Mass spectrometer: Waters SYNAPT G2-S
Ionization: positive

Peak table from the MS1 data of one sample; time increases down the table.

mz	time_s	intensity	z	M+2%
504.847	741	1.7e2	-	-
218.128	741	1.3e2	-	-
194.130	744	3.5e2	-	-
138.091	744	2.8e2	-	-
241.177	744	2.5e2	-	-
356.192	744	2.3e2	-	-
255.978	744	2.0e2	-	-
833.689	744	1.5e2	-	-
162.103	749	9.9e2	-	-
165.103	749	6.0e2	-	-
130.065	749	5.0e2	-	-
396.873	749	3.4e2	-	-
845.688	749	3.2e2	-	-
617.246	749	3.0e2	-	-
286.952	749	2.7e2	-	-
815.708	749	2.4e2	-	-
172.154	749	1.9e2	-	-
175.132	752	4.7e2	-	-
304.301	752	2.8e2	-	-
127.087	752	2.6e2	-	-
705.503	752	2.5e2	-	-
180.150	752	2.1e2	-	-
428.822	752	1.5e2	-	-
111.092	757	9.7e2	-	-
421.147	757	8.8e2	-	-
172.111	757	3.0e2	-	-
104.071	757	3.0e2	-	-
609.259	757	2.9e2	-	-
165.049	757	2.7e2	-	-
631.778	757	2.5e2	-	-
376.259	757	1.7e2	-	-
483.176	760	6.4e2	-	-
750.778	760	5.0e2	-	-
430.239	760	3.1e2	-	-
343.173	760	3.1e2	-	-
166.952	760	2.2e2	-	-
385.293	760	2.1e2	-	-
198.127	760	2.1e2	-	-
407.133	760	1.8e2	-	-
354.285	765	8.0e2	-	-
168.113	765	4.5e2	-	-
126.079	765	3.6e2	-	-
302.079	765	3.0e2	-	-
499.152	765	3.0e2	-	-
464.860	765	3.0e2	-	-
449.194	765	2.9e2	-	-
803.658	765	2.9e2	-	-
681.274	765	2.8e2	-	-
231.100	765	2.3e2	-	-
463.873	765	2.1e2	-	-
152.022	765	1.9e2	-	-
371.166	765	1.6e2	-	-
831.684	768	5.9e2	-	-
305.156	768	3.5e2	-	-
297.239	768	3.3e2	-	-
240.002	768	3.1e2	-	-
614.817	768	2.8e2	-	-
155.155	768	2.6e2	-	-
193.108	768	2.0e2	-	-
100.076	768	2.0e2	-	-
181.072	768	2.0e2	-	-
375.214	772	2.0e3	-	-
125.108	772	1.8e3	-	-
162.112	772	3.2e2	-	-
191.118	772	2.7e2	-	-
206.129	772	2.4e2	-	-
174.128	777	1.2e3	-	-
139.123	777	5.8e2	-	-
360.248	777	5.3e2	-	-
147.092	777	4.5e2	-	-
174.083	777	3.8e2	-	-
417.117	777	2.7e2	-	-
150.091	777	2.6e2	-	-
168.139	777	2.4e2	-	-
337.230	777	2.1e2	-	-
326.376	780	6.3e2	-	-
832.687	780	4.4e2	-	-
275.887	780	2.6e2	-	-
550.627	780	2.1e2	-	-
232.156	780	1.6e2	-	-
150.103	785	9.4e2	-	-
381.110	785	6.4e2	-	-
149.108	785	4.9e2	-	-
187.144	788	7.4e2	-	-
191.130	788	4.7e2	-	-
172.095	788	4.5e2	-	-
258.280	788	4.0e2	-	-
549.191	788	3.5e2	-	-
140.082	788	2.4e2	-	-
125.083	793	2.3e3	-	-
146.981	793	2.3e3	-	-
189.114	793	1.1e3	-	-
110.072	793	8.6e2	-	-
139.915	793	8.4e2	-	-
244.926	793	8.0e2	-	-
107.061	793	7.7e2	-	-
177.113	793	7.2e2	-	-
207.125	793	6.8e2	-	-
289.068	793	6.2e2	-	-
479.849	793	6.1e2	-	-
134.071	793	6.0e2	-	-
123.941	793	5.5e2	-	-
449.199	793	5.4e2	-	-
249.049	793	4.7e2	-	-
206.141	793	4.6e2	-	-
174.103	793	4.5e2	-	-
165.139	793	4.3e2	-	-
154.098	793	3.8e2	-	-
725.299	793	3.1e2	-	-
193.131	793	3.1e2	-	-
441.297	793	2.7e2	-	-
410.848	796	2.5e3	-	-
387.136	796	1.9e3	-	-
213.112	796	1.9e3	-	-
326.886	796	1.8e3	-	-
494.809	796	1.1e3	-	-
290.075	796	9.5e2	-	-
845.700	796	8.5e2	-	-
403.109	796	8.0e2	-	-
463.874	796	8.0e2	-	-
315.178	796	7.8e2	-	-
756.730	796	7.2e2	-	-
178.123	796	7.2e2	-	-
768.761	796	6.3e2	-	-
714.743	796	6.1e2	-	-
271.189	796	6.0e2	-	-
667.830	796	5.9e2	-	-
206.886	796	5.8e2	-	-
266.842	796	5.6e2	-	-
311.257	796	5.0e2	-	-
684.804	796	4.7e2	-	-
292.073	796	4.6e2	-	-
804.654	796	4.0e2	-	-
631.794	796	3.8e2	-	-
829.727	796	3.6e2	-	-
699.784	796	3.5e2	-	-
122.071	796	3.2e2	-	-
216.924	800	9.9e2	-	-
175.098	800	7.7e2	-	-
125.071	800	6.9e2	-	-
148.112	800	6.0e2	-	-
122.964	808	2.6e3	-	-
109.970	808	2.5e3	-	-
108.962	808	2.5e3	-	-
133.064	808	1.4e3	-	-
258.863	808	1.0e3	-	-
113.941	808	7.0e2	-	-
202.894	808	4.9e2	-	-
110.977	808	4.5e2	-	-
260.889	808	4.3e2	-	-
156.890	813	1.8e3	-	-
213.889	813	1.6e3	-	-
154.967	813	4.6e2	-	-
160.964	816	8.1e2	-	-
138.961	816	6.8e2	-	-
111.969	821	1.4e3	-	-
279.865	821	1.1e3	-	-
217.860	821	7.9e2	-	-
219.929	821	7.3e2	-	-
139.964	821	6.2e2	-	-
347.817	821	5.4e2	-	-
295.835	821	4.5e2	-	-
192.932	821	4.1e2	-	-
112.979	821	3.8e2	-	-
325.871	821	3.5e2	-	-
145.977	821	2.5e2	-	-
172.977	825	2.2e3	1	-
307.860	825	1.5e3	1	-
275.888	825	1.4e3	-	-
124.956	825	1.3e3	-	-
201.887	825	1.3e3	-	-
145.930	825	1.0e3	-	-
116.975	825	7.7e2	-	-
100.932	825	7.4e2	-	-
172.862	825	6.6e2	-	-
150.915	825	5.8e2	-	-
191.932	825	5.4e2	-	-
390.818	825	4.9e2	-	-
188.937	825	4.6e2	-	-
124.977	825	4.3e2	-	-
408.785	825	3.5e2	-	-
146.952	825	3.2e2	-	-
115.940	825	3.0e2	-	-
104.959	825	2.9e2	-	-
127.458	825	2.5e2	-	-
210.945	825	2.4e2	-	-
262.857	828	2.8e3	-	-
191.940	828	2.4e3	-	-
101.940	828	1.2e3	-	-
135.993	828	1.1e3	-	-
303.883	828	9.7e2	-	-
392.815	828	9.3e2	-	-
218.868	828	8.0e2	-	-
186.956	828	7.6e2	-	-
219.897	828	7.4e2	-	-
246.863	828	7.3e2	-	-
193.931	828	7.1e2	-	-
425.784	828	5.4e2	-	-
389.815	828	5.2e2	-	-
177.902	828	5.1e2	-	-
